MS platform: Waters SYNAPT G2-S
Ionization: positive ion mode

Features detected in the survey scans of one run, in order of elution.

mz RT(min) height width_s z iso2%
268.103 11.94 5.0e2 44 - -
240.268 11.99 1.5e3 129 - -
252.108 11.99 5.9e2 46 - -
300.113 11.99 4.7e2 35 - -
315.083 12.01 2.5e3 67 - -
136.062 12.01 2.0e3 71 - -
299.149 12.03 2.2e3 70 - -
283.128 12.03 1.5e3 52 - -
834.238 12.03 8.8e2 27 - -
793.376 12.03 6.7e2 5 2 -
305.303 12.05 2.7e3 121 - -
126.055 12.05 1.7e3 102 - -
745.265 12.05 7.7e2 38 - -
724.335 12.05 6.0e2 10 - -
687.200 12.05 5.6e2 26 1 -
388.392 12.05 5.0e2 55 - -
313.138 12.06 1.2e3 32 - -
573.192 12.06 9.8e2 74 - -
152.056 12.06 7.4e2 25 - -
659.229 12.08 1.0e3 72 1 25
227.111 12.10 9.1e2 91 - -
446.133 12.13 6.3e2 17 - -
487.156 12.14 1.3e3 71 - -
210.110 12.14 5.0e2 10 - -
156.065 12.16 7.8e2 70 - -
217.045 12.16 7.3e2 11 - -
495.099 12.18 1.4e3 10 - -
279.063 12.18 7.7e2 7 - -
235.055 12.18 5.7e2 10 - -
626.286 12.18 5.3e2 6 - -
261.053 12.19 8.0e2 9 - -
226.180 12.19 4.7e2 30 - -
155.045 12.21 6.7e2 9 - -
279.061 12.21 5.0e2 12 - -
375.097 12.25 8.9e2 24 - -
459.474 12.26 5.6e2 13 - -
359.123 12.28 6.5e2 17 - -
638.300 12.30 8.0e2 15 - -
487.212 12.31 1.8e3 14 1 -
643.255 12.31 8.4e2 36 - -
182.063 12.37 7.7e2 9 - -
810.375 12.37 6.1e2 27 - -
724.336 12.39 7.9e2 33 - -
115.371 12.43 1.4e3 9 - -
115.295 12.43 8.9e2 10 - -
182.093 12.43 8.2e2 7 - -
115.419 12.43 7.8e2 18 - -
182.855 12.45 1.0e3 4 - -
182.143 12.45 8.0e2 10 - -
182.203 12.45 7.5e2 11 - -
182.278 12.45 7.0e2 5 - -
182.193 12.45 7.0e2 16 - -
182.716 12.45 6.8e2 10 - -
115.442 12.45 6.3e2 12 - -
115.337 12.46 1.4e3 14 - -
115.303 12.46 1.1e3 11 - -
115.359 12.46 1.1e3 23 - -
115.343 12.46 1.1e3 7 - -
115.414 12.46 8.6e2 13 - -
182.081 12.46 7.8e2 27 - -
182.225 12.46 7.6e2 9 - -
115.233 12.46 6.9e2 11 - -
182.787 12.46 6.5e2 6 - -
182.444 12.46 5.9e2 5 - -
182.049 12.46 5.8e2 9 - -
125.026 12.46 5.0e2 13 - -
115.427 12.48 1.3e3 11 - -
115.914 12.48 1.2e3 16 - -
115.214 12.48 1.2e3 7 - -
182.131 12.48 1.1e3 12 - -
182.151 12.48 9.9e2 8 - -
115.447 12.48 8.7e2 15 - -
115.186 12.48 8.5e2 7 - -
115.315 12.48 7.6e2 7 - -
182.928 12.48 7.1e2 18 - -
115.406 12.48 6.9e2 14 - -
834.232 12.48 6.6e2 6 - -
117.878 12.48 5.8e2 9 - -
116.286 12.48 5.8e2 10 - -
182.751 12.50 1.4e3 3 - -
182.672 12.50 1.3e3 16 - -
115.347 12.50 1.3e3 13 - -
182.639 12.50 1.2e3 15 - -
115.452 12.50 9.9e2 7 - -
182.197 12.50 9.8e2 10 - -
115.325 12.50 9.8e2 13 - -
182.968 12.50 9.1e2 11 - -
115.662 12.50 8.7e2 12 - -
115.950 12.50 8.4e2 10 - -
182.189 12.50 8.4e2 12 - -
115.401 12.50 7.5e2 13 - -
115.386 12.50 7.4e2 11 - -
115.236 12.50 7.0e2 14 - -
182.500 12.50 7.0e2 8 - -
182.325 12.50 5.7e2 12 - -
115.747 12.51 1.5e3 23 - -
115.827 12.51 1.5e3 13 - -
115.894 12.51 1.1e3 23 - -
182.829 12.51 1.1e3 12 - -
115.247 12.51 1.0e3 16 - -
